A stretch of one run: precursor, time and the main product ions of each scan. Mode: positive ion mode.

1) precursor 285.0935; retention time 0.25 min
strong (>30%): 136.0477 285.0934
medium (5-30%): 112.8952 116.0083 135.0036 146.0423 152.0171 154.0555 164.9314 170.0361 178.0349 191.0762 212.0720 214.0568 230.0891 268.0683
weak (<5%): 169.9846 175.1182

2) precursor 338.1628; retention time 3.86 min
strong (>30%): 87.0427 99.0465 119.0014 160.0561 161.0651 182.0673 207.0586 277.0964 287.1511 292.1303 303.1382 305.1592 331.1712 335.1551 335.6521 336.1627 338.1607
medium (5-30%): 139.0553

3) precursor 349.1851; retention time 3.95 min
strong (>30%): 69.0335 87.0441 89.0611 99.0439 111.0436 133.0868 155.0720 261.1330 287.1434 303.1435 305.1590 331.1732 347.1684
medium (5-30%): 303.1113

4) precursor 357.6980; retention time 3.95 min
strong (>30%): 89.0613 160.0572 161.0656 205.0908 207.0544 233.0676 238.0961 251.0799 260.1096 261.1369 277.0968 282.1236 303.1399 305.1544 313.1402 331.1731 335.1552 347.1666

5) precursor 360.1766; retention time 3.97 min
strong (>30%): 207.0533 335.6709 347.1678 357.6711

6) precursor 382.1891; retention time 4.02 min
strong (>30%): 382.1898
medium (5-30%): 89.0617 99.0453 111.0437 207.0546 233.0691 261.1323 277.0957 287.1466 303.1422 305.1583 331.1706 347.1682 349.1825 357.6732 375.1997 379.1762 379.6826

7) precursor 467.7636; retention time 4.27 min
strong (>30%): 87.0446 89.0573 99.0457 133.0875 186.1245 251.0793 271.0592 305.1527 347.1677 349.1750 391.1959 393.2129 419.2229 435.2258 437.2379 445.2261 447.2803 465.2835

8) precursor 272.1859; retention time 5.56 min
strong (>30%): 135.0439 201.0551
medium (5-30%): 115.0541 143.0487 171.0452 173.0575 202.0584
weak (<5%): 96.0669 98.0618 136.0496 136.0774 137.0838 144.0518 145.0633 155.0614 159.0442 172.0479 174.0621

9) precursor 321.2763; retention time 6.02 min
strong (>30%): 209.1510
medium (5-30%): 127.0733 139.0742 210.1541 321.2742
weak (<5%): 167.0301

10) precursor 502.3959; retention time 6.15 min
strong (>30%): 385.3185 386.3208
medium (5-30%): 118.0861 186.1250 326.2701 368.2910
weak (<5%): 119.0907 144.1053 158.0963 187.1258 325.2915 327.2685 369.2917 387.3251

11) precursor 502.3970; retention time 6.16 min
strong (>30%): 385.3169
medium (5-30%): 118.0866 186.1250 326.2697 368.2923 386.3218
weak (<5%): 112.0880 144.0992 158.0939 187.1263 369.2950 387.3292

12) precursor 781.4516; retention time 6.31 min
strong (>30%): 367.2471 437.1939
medium (5-30%): 368.2491 438.1964
weak (<5%): 365.2290 369.2526 438.1311 439.1982

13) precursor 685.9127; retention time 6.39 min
strong (>30%): 199.1690
medium (5-30%): 133.0866 155.1398 177.1144 184.0682 200.1754 243.1225 305.1557 437.2359 622.0284

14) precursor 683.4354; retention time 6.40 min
strong (>30%): 199.1700
medium (5-30%): 89.0621 133.0869 134.0946 200.1752 437.2368 622.0245 681.4525

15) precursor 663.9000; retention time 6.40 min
strong (>30%): 199.1705 622.0305
medium (5-30%): 89.0582 95.0846 133.0853 155.1403 200.1733 477.9873 540.0108 623.0285
weak (<5%): 337.2738 359.2622 558.0189

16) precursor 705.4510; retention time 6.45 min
strong (>30%): 199.1698
medium (5-30%): 89.0600 133.0871 155.1453 177.1122 200.1738
weak (<5%): 184.0729 199.0974 221.1333 243.1185 261.1299 305.1539 331.1634 375.2036 419.2275 437.2365

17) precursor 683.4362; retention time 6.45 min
strong (>30%): 199.1698
medium (5-30%): 89.0593 133.0870 155.1420 177.1094 200.1726 680.4633
weak (<5%): 243.1236 327.1979 349.1819 481.2637 622.0295 681.4688

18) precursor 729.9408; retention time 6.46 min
strong (>30%): 199.1698
medium (5-30%): 133.0849 155.1428 177.1095 200.1742 339.2898
weak (<5%): 89.0605 134.0899 173.0788 184.0741 199.0939 239.1509 331.1752 375.2081 385.3246 392.2874 393.2069 437.2417

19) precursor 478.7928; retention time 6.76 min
strong (>30%): 199.1694 337.2744
medium (5-30%): 95.0854 104.1060 200.1746 263.2382 306.2809 307.2836 338.2788 339.2798
weak (<5%): 98.9831 99.0437 129.0533 142.0239 155.1427 184.0762 227.2008 367.2478

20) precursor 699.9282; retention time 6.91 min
strong (>30%): 227.2009
medium (5-30%): 89.0602 133.0855 177.1119 228.2048
weak (<5%): 111.0444 155.0703 183.1720 199.0986 221.1393 243.1258 283.1747 287.1512 331.1761 393.2101 419.2269 437.2359 481.2614

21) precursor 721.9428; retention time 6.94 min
strong (>30%): 227.2009
medium (5-30%): 89.0600 133.0857 177.1123 184.0728 228.2048
weak (<5%): 137.0581 155.0707 183.1741 239.1505 243.1237 287.1479 331.1740 349.1812 375.2047 437.2376 443.2994 481.2622

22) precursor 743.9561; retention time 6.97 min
strong (>30%): 227.2011
medium (5-30%): 89.0601 133.0857 177.1125 184.0734 228.2043
weak (<5%): 87.0438 111.0442 137.0589 155.0698 183.1749 243.1258 283.1743 331.1731 375.2030 393.2137 437.2348 481.2645

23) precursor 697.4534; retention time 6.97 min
strong (>30%): 227.2009
medium (5-30%): 89.0607 133.0857 177.1112 228.2050
weak (<5%): 87.0456 111.0453 137.0614 155.0712 183.1742 199.0947 229.2058 243.1224 261.1281 287.1482 331.1765 375.2041 437.2331

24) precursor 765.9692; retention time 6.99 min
strong (>30%): 227.2008
medium (5-30%): 89.0607 133.0865 177.1128 228.2040
weak (<5%): 183.1747 184.0739 229.2077 243.1214 287.1496 305.1574 331.1763 349.1848 375.1997 393.2065 419.2237 437.2330 525.2893

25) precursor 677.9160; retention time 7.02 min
strong (>30%): 227.2012
medium (5-30%): 89.0608 133.0864 228.2051
weak (<5%): 109.1000 111.0433 155.0693 177.1129 183.1758 195.1219 199.0961 243.1267 287.1496 337.1041 375.2076 419.2314 437.2307 619.4056

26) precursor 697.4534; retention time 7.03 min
strong (>30%): 227.2012
medium (5-30%): 133.0861 228.2045
weak (<5%): 89.0593 111.0455 177.1131 183.1740 227.1559 229.2043 239.1492 243.1183 349.1851 362.1720 437.2363 459.2481 518.3222 619.4053 663.4269

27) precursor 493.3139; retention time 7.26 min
strong (>30%): 227.2014 493.3134
medium (5-30%): 110.0740 133.0847 155.0103 156.0767 184.0726 228.2022
weak (<5%): 89.0606

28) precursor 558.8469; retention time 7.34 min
strong (>30%): 227.2011
medium (5-30%): 133.0854 228.2043
weak (<5%): 87.0437 89.0601 99.0450 155.0710 177.1132 183.1747 229.2050 391.1929 435.2166 479.2454

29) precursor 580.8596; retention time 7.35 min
strong (>30%): 227.2010
medium (5-30%): 133.0863 228.2044
weak (<5%): 87.0424 89.0601 99.0448 109.1015 111.0451 155.0715 177.1097 183.1737 184.0713 255.2328 347.1685 391.1950 435.2278 481.2632 567.3052

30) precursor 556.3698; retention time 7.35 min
strong (>30%): 227.2007
medium (5-30%): 133.0855 228.2040
weak (<5%): 87.0445 89.0594 99.0435 111.0428 122.0666 137.0592 144.0765 155.0704 177.1144 183.1733 229.2034 305.1603 391.1992 435.2155 437.2379

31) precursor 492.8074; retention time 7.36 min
strong (>30%): 227.2008
medium (5-30%): 228.2046
weak (<5%): 87.0445 89.0605 95.0851 99.0439 109.1015 111.0451 133.0862 155.0714 177.1103 183.1756 216.0833 229.2062 251.0835 277.0984 347.1671 391.1950

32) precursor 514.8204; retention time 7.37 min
strong (>30%): 227.2011
medium (5-30%): 228.2045
weak (<5%): 87.0434 89.0604 99.0432 109.0999 111.0436 125.0603 133.0860 155.0716 177.1111 183.1747 229.2046 233.0699 375.1980 391.1906 479.2460

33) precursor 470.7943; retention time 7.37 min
strong (>30%): 227.2007
medium (5-30%): 228.2032
weak (<5%): 83.0497 89.0602 95.0847 99.0436 109.1003 111.0442 133.0859 155.0709 177.1111 183.1744 229.2084 233.0685 238.0950 251.0791 260.1098 277.0966

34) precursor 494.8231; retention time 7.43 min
strong (>30%): 227.2006
medium (5-30%): 104.1075 133.0868 184.0735 228.2026
weak (<5%): 81.0708 89.0592 97.1038 109.1029 144.0779 183.1784 229.2100 333.1942 339.2232 492.7804

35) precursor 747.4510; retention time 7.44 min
strong (>30%): 184.0738 227.2018
medium (5-30%): 133.0856 228.2046 255.2308 605.5553 747.4494
weak (<5%): 124.9999 177.1146 185.0776 359.2784 606.5479 717.4321 729.5009 730.4956 744.5905

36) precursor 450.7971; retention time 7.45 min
strong (>30%): 227.2002
medium (5-30%): 196.0849 228.2052 240.1121 280.2999
weak (<5%): 89.0596 95.0846 133.0868 138.0460 161.0664 183.1711 218.1015 229.2070 251.0821 333.1895

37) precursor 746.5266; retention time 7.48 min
strong (>30%): 184.0738 227.2009 383.2050
medium (5-30%): 133.0858 228.2028 255.2341 384.2081 746.5261
weak (<5%): 89.0601 177.1133 185.0771 229.2091 271.2291 327.1405 385.2104 605.5451 606.5536 729.4947

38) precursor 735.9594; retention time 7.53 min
strong (>30%): 255.2323
medium (5-30%): 133.0858 184.0722 256.2352
weak (<5%): 87.0450 89.0601 95.0863 155.0713 177.1128 211.2040 221.1388 243.1243 287.1529 331.1737 349.1838 375.2042 437.2382 481.2625

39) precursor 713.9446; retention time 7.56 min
strong (>30%): 255.2322
medium (5-30%): 133.0847 256.2356
weak (<5%): 89.0598 109.1014 155.0667 177.1114 211.2057 219.1209 243.1240 287.1471 331.1757 349.1866 375.2036 419.2243 437.2354 463.2499 481.2624

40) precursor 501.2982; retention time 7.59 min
strong (>30%): 341.3055 461.2639
medium (5-30%): 120.9684 195.0016 228.9797 308.9481 342.3087 364.9742 381.3027 443.2556 462.2687 477.2296 478.2250 495.2409 496.2423
weak (<5%): 154.9403 439.2077 459.2211

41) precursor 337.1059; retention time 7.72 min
strong (>30%): 126.0643 139.0756 266.2793 337.1098

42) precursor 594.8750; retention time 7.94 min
strong (>30%): 255.2322
medium (5-30%): 133.0868 256.2351 592.5392
weak (<5%): 89.0599 99.0456 111.0455 155.0693 177.1130 211.2071 257.2411 283.2620 284.2705 391.1957 394.3820 437.2371 479.2509 523.2788

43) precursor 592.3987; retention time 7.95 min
strong (>30%): 255.2324
medium (5-30%): 256.2351 283.2625
weak (<5%): 89.0609 133.0868 144.0755 177.1107 184.0725 211.2071 257.2322 349.1816 435.2177 479.2466

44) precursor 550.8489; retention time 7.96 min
strong (>30%): 255.2320
medium (5-30%): 256.2357
weak (<5%): 89.0598 99.0451 109.1017 111.0432 133.0853 155.0709 177.1118 211.2069 257.2426 347.1680 349.1834 391.1919 479.2491

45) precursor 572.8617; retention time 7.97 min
strong (>30%): 255.2325
medium (5-30%): 133.0870 256.2363
weak (<5%): 89.0598 95.0869 99.0460 129.0524 144.0793 155.0707 177.1107 184.0725 211.2046 257.2393 261.1331 283.2660 287.1499 479.2448 547.2598

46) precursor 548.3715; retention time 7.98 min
strong (>30%): 255.2318
medium (5-30%): 133.0872 256.2356
weak (<5%): 89.0597 111.0451 155.0704 175.0958 177.1115 184.0760 211.2083 243.1242 255.1713 305.1553 347.1654 349.1826 391.1943 435.2223 437.2316

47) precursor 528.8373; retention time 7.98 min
strong (>30%): 255.2323
medium (5-30%): 256.2363
weak (<5%): 89.0593 99.0443 109.1028 111.0431 133.0866 155.0711 177.1115 211.2086 238.0983 255.1724 257.2451 331.1768 347.1674 391.1906 435.2188 515.3571

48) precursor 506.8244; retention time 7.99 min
strong (>30%): 255.2323
medium (5-30%): 256.2358
weak (<5%): 87.0446 89.0600 95.0864 99.0457 111.0435 129.0547 133.0851 155.0692 211.2120 257.2374 261.1328 277.0964 282.1184 347.1669 391.1943 435.2237

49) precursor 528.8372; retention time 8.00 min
strong (>30%): 255.2322
medium (5-30%): 256.2371
weak (<5%): 87.0444 89.0606 95.0886 99.0433 109.1023 113.0584 133.0850 155.0718 177.1084 257.2373 260.1152 347.1723 349.1870 391.1937 393.2032 479.2425

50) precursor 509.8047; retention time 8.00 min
strong (>30%): 255.2323 509.8040
medium (5-30%): 256.2354
weak (<5%): 89.0601 95.0857 99.0435 111.0439 133.0883 211.2064 257.2358 305.1546 347.1686 391.2017 435.2247 479.2523 506.3023 506.7935 507.3019

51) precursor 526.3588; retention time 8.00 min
strong (>30%): 255.2323
medium (5-30%): 133.0873 184.0750 256.2355
weak (<5%): 86.0605 89.0609 95.0851 104.1094 347.1600

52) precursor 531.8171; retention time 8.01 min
strong (>30%): 255.2326 531.8154
medium (5-30%): 133.0858 256.2387 283.2628

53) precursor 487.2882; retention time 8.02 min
strong (>30%): 255.2320 487.2877
medium (5-30%): 216.0826 256.2356 484.2828 484.7808
weak (<5%): 69.0364 89.0591 207.0525 233.0705 257.2391 260.1103 277.0941 331.2089 391.1928 485.2788

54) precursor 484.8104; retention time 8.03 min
strong (>30%): 255.2320
medium (5-30%): 256.2359
weak (<5%): 133.0838 303.1439 339.2211

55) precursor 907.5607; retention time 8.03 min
strong (>30%): 907.5602
medium (5-30%): 255.2319 256.2353
weak (<5%): 89.0605 133.0858 177.1104 257.2413 283.2642 284.2673 603.5358 903.6097 904.6121

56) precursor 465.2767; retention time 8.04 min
strong (>30%): 255.2325 465.2753
medium (5-30%): 89.0605 182.0675 216.0798 225.0679 238.0951 251.0806 256.2379 277.0917 462.2660 462.7631 463.2695

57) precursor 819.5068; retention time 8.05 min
strong (>30%): 819.5069
medium (5-30%): 255.2324
weak (<5%): 133.0862 177.1127 184.0736 256.2356 257.2393 283.2633 284.2680

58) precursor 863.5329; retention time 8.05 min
strong (>30%): 863.5329
medium (5-30%): 255.2318 256.2358 283.2645
weak (<5%): 89.0595 133.0851 177.1113 184.0731 257.2357 284.2671 603.5344 604.5384 860.0125 860.6057

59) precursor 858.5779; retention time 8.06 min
strong (>30%): 255.2318 283.2626
medium (5-30%): 89.0613 133.0859 177.1120 256.2332 284.2661 858.5767
weak (<5%): 111.0440 155.0732 261.1334 287.1542 349.1819 375.2014 437.2321 481.2644 603.5289 841.5522

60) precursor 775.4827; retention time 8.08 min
strong (>30%): 775.4818
medium (5-30%): 184.0739 283.2635
weak (<5%): 89.0606 133.0857 177.1115 185.0776 255.2312 256.2364 257.2411 284.2679 603.5359 771.9554 772.4642 772.6192 772.9551 773.4565 773.9583

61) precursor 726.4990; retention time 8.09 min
strong (>30%): 255.2324 283.2636
medium (5-30%): 133.0866 184.0742 256.2374 284.2683 339.2885
weak (<5%): 89.0600 131.0688 177.1119 199.0964 199.1711 283.1769 305.1613 337.2737 437.2354 709.4713 710.4833

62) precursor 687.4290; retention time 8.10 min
strong (>30%): 687.4288
medium (5-30%): 184.0730 283.2630
weak (<5%): 133.0867 155.0694 255.2305 256.2349 283.1929 284.2663 285.2707 305.1576 664.3895 664.9074 683.9066 684.4185 684.9157 685.4030 685.8956

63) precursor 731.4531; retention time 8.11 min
strong (>30%): 184.0738 283.2648 339.2884 731.4511
medium (5-30%): 89.0615 133.0861 177.1138 255.2325 284.2675 307.3023 340.2944 392.2984 727.9339 728.4370 729.4331
weak (<5%): 349.1840 728.9312 729.9274

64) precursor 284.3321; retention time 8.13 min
strong (>30%): 284.3315
medium (5-30%): 201.0540

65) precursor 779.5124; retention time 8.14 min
strong (>30%): 779.5130
medium (5-30%): 184.0731 255.2322 256.2359
weak (<5%): 133.0864 146.9823 257.2385 283.2641 389.3103 599.4984 722.5479 752.4510 752.9544 775.4743 775.9716 776.4795 776.5518 777.4945

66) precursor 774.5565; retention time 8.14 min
strong (>30%): 184.0731 255.2325
medium (5-30%): 133.0859 256.2351 283.2631 284.2681 774.5582
weak (<5%): 89.0601 177.1111 185.0745 299.2617 387.3145 603.5427 757.5274 771.4536 771.6069 771.9606 772.6128

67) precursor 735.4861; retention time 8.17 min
strong (>30%): 735.4863
medium (5-30%): 184.0742
weak (<5%): 133.0886 185.0789 255.2348 256.2361 257.2409 283.2642 284.2791 309.2847 339.2871 340.2931 599.5041 708.4218 708.9410 731.9408 732.4460 733.4671

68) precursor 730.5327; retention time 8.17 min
strong (>30%): 184.0737 255.2321 283.2646 339.2908
medium (5-30%): 133.0874 177.1131 256.2354 284.2662 337.2729 340.2949 727.4272 727.9385 728.4346
weak (<5%): 89.0613 185.0757 392.2917 589.5569 730.5306

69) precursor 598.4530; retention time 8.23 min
strong (>30%): 255.2334
medium (5-30%): 89.0583 256.2351 283.2626

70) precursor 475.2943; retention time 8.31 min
strong (>30%): 251.0484 307.1094 363.1721
medium (5-30%): 252.0487 308.1134 363.1207 364.1748 419.2350

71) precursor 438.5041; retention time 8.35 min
strong (>30%): 438.5045
medium (5-30%): 371.2231
weak (<5%): 136.9384

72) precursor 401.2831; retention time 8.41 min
strong (>30%): 298.2599
medium (5-30%): 95.0867 116.0171 116.0531 130.0523 162.0239 240.2659 241.2686 252.2676 264.2686 281.2293 283.2640 298.2007 299.2584 339.2200 357.2280 384.2592 401.2824

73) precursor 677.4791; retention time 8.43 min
strong (>30%): 677.4799
medium (5-30%): 184.0725
weak (<5%): 185.0782 283.2659 311.3028

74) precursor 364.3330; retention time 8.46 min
strong (>30%): 364.3336
medium (5-30%): 126.0669 139.0737 294.3184

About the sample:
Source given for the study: food metagenome
Acquired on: maXis
Preparation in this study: Standard ethanol extraction; C18 reversed-phase UHPLC; Bruker maXis Impact Q-TOF, positive polarity data-dependent MS/MS.
Sample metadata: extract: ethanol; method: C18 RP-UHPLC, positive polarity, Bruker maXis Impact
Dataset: GFOP - Food - Plate5 meat
MassIVE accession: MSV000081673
